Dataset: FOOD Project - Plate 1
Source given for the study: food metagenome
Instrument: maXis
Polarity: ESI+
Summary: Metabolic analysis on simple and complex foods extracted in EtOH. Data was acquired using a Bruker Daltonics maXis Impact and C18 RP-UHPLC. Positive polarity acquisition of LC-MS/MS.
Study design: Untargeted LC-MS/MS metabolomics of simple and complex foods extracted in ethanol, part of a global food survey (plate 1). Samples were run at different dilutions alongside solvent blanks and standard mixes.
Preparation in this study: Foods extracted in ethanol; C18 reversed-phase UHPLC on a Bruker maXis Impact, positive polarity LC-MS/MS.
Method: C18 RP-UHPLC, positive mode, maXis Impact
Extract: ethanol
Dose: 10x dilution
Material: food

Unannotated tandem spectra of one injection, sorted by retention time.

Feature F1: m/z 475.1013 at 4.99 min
133.030 57
135.046 116
145.027 114
151.037 52
163.039 1000
164.044 121

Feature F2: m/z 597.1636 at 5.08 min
89.062 109
135.046 109
137.026 135
139.039 267
153.053 109
163.038 550
181.048 123
189.017 129
193.049 142
237.074 262
238.084 621
239.090 132
287.057 102
293.045 435
294.051 439
295.057 162
321.037 116
353.066 421
367.080 211
368.090 102
399.109 1000
400.110 271

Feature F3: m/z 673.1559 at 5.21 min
139.040 89
163.039 976
164.041 97
181.052 72
295.058 96
311.056 219
312.062 441
313.066 168
329.063 112
330.068 67
345.096 65
359.075 1000
360.081 207
361.089 267
465.118 133
473.090 229
474.090 75
475.103 95
492.126 150
493.113 824
494.117 298
511.123 85

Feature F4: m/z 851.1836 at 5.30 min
139.041 75
163.039 1000
164.043 76
181.049 80
293.042 129
294.054 126
295.058 174
311.051 81
312.063 349
313.066 140
341.065 124
359.077 49
455.076 101
473.090 136
474.089 79
491.100 345
492.106 518
493.110 223
494.108 46
653.131 311
654.136 175
655.127 80

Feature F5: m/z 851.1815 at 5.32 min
135.043 87
139.040 84
163.040 1000
164.041 107
180.040 80
181.046 139
293.043 88
294.056 265
295.059 102
296.066 70
311.052 106
312.064 268
313.070 119
341.063 127
455.081 89
473.087 242
474.092 106
491.099 439
492.106 625
493.112 303
653.126 439
654.132 245

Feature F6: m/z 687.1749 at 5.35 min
163.040 204
164.041 24
211.023 26
343.074 28
345.100 28
358.103 23
359.075 31
359.114 32
373.092 1000
374.096 219
375.106 211
376.108 33
385.093 27
479.135 88
480.141 25
507.130 549
508.133 163
509.132 22
525.142 68
687.172 51

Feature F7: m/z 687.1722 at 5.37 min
145.028 25
163.040 277
165.055 27
179.037 24
211.021 22
343.084 61
345.095 32
358.073 25
358.104 32
359.077 25
359.112 39
373.093 1000
374.097 262
375.106 247
376.111 53
448.118 28
479.135 68
507.130 528
508.129 128
509.134 36
525.140 77
687.172 37

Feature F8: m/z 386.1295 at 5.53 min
106.067 59
108.045 70
125.056 76
156.011 71
202.089 49
215.092 121
229.108 1000
230.115 552
231.125 325
232.124 84
245.105 80
305.123 67
320.153 102
345.061 72
346.064 139
361.095 58
386.126 458

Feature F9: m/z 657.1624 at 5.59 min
135.045 40
163.038 249
164.042 32
179.032 35
211.023 42
313.075 50
315.087 44
328.063 26
329.060 34
329.103 30
343.082 1000
344.087 176
345.095 236
346.096 33
355.082 35
445.091 26
449.123 56
450.120 30
477.117 543
478.120 156
495.131 48
657.160 30

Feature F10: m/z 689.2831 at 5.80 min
658.262 32
674.260 54
675.267 48
689.282 1000

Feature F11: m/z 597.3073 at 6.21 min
81.070 34
95.085 43
98.985 33
107.086 26
109.100 31
121.102 21
133.101 36
135.118 30
147.115 21
149.131 27
261.224 82
262.220 33
263.235 50
335.254 21
337.205 22
337.273 1000
338.278 209
339.279 36
353.267 39
375.248 162

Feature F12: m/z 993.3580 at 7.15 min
163.040 239
507.254 42
633.264 51
769.331 81
771.300 268
772.304 106
773.293 48
785.323 57
786.324 43
800.305 53
813.318 84
814.312 53
831.321 721
832.330 426
833.336 165
933.329 127
993.354 1000

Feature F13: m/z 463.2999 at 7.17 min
67.056 25
81.071 47
93.069 33
95.086 113
98.983 61
109.102 35
121.103 32
123.115 31
127.016 132
135.118 42
147.116 26
155.010 76
161.133 26
175.149 24
183.041 62
201.054 51
263.234 31
287.048 27
335.256 29
337.274 1000
338.277 207
339.280 43

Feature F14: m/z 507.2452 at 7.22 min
124.939 115
142.949 43
170.979 304
227.006 108
461.202 117
462.214 67
507.247 1000

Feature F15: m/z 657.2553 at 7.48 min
470.188 38
496.174 41
497.168 40
569.237 326
570.240 113
571.239 88
572.249 45
597.167 48
597.236 1000
598.234 655
599.234 291
600.239 54
629.258 103
630.259 41
631.264 36
654.294 42
657.256 370

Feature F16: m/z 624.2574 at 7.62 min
477.989 38
540.005 100
558.017 37
622.029 1000

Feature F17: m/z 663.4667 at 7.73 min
663.362 30
663.466 1000

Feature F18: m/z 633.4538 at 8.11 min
555.240 24
577.284 37
631.251 25
633.454 1000

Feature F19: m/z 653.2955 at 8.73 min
565.246 1000
566.250 307
567.249 203
594.281 156
607.259 237
653.296 640

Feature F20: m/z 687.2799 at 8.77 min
523.175 23
524.175 10
541.189 25
542.188 10
543.192 5
555.201 14
556.211 47
557.206 17
613.237 20
614.245 7
655.252 13
656.261 125
657.267 81
658.271 20
659.269 8
687.280 1000

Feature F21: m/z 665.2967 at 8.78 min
473.196 58
474.204 23
487.214 45
500.201 20
517.232 22
518.229 21
545.249 27
559.227 26
573.155 27
573.250 1000
574.253 383
575.258 114
576.257 23
601.244 183
602.247 129
605.281 80
633.166 40
633.271 887
634.272 272
635.272 66
665.296 249

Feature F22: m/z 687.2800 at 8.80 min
523.178 12
524.182 6
541.186 42
542.187 21
543.195 5
555.204 17
556.207 78
557.208 29
613.236 12
614.250 5
627.257 5
655.252 31
656.259 109
657.266 68
658.270 16
659.269 6
687.280 1000

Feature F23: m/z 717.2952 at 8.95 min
575.437 41
575.510 99
576.514 42
612.230 62
628.218 60
629.273 197
630.280 483
631.284 141
657.254 62
658.265 41
685.251 48
689.294 41
717.290 1000

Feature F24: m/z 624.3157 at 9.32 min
540.006 27
561.286 223
562.289 104
563.291 22
593.276 34
621.307 1000
622.028 271
622.311 523

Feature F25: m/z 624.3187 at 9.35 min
393.970 21
477.988 30
540.006 91
558.019 34
561.285 87
562.289 37
621.307 364
622.028 1000
622.311 179

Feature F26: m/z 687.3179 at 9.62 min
184.891 35
527.205 104
542.220 82
543.232 67
641.275 53
642.276 163
643.290 228
644.286 69
685.451 48
687.317 1000

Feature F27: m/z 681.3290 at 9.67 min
503.245 76
504.247 53
549.282 322
550.292 116
575.264 57
576.267 75
593.276 1000
594.214 57
594.280 337
595.288 62
607.288 76
622.311 73
635.285 344
636.289 123
637.291 42
681.328 708

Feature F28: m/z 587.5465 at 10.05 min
587.469 40
587.550 1000
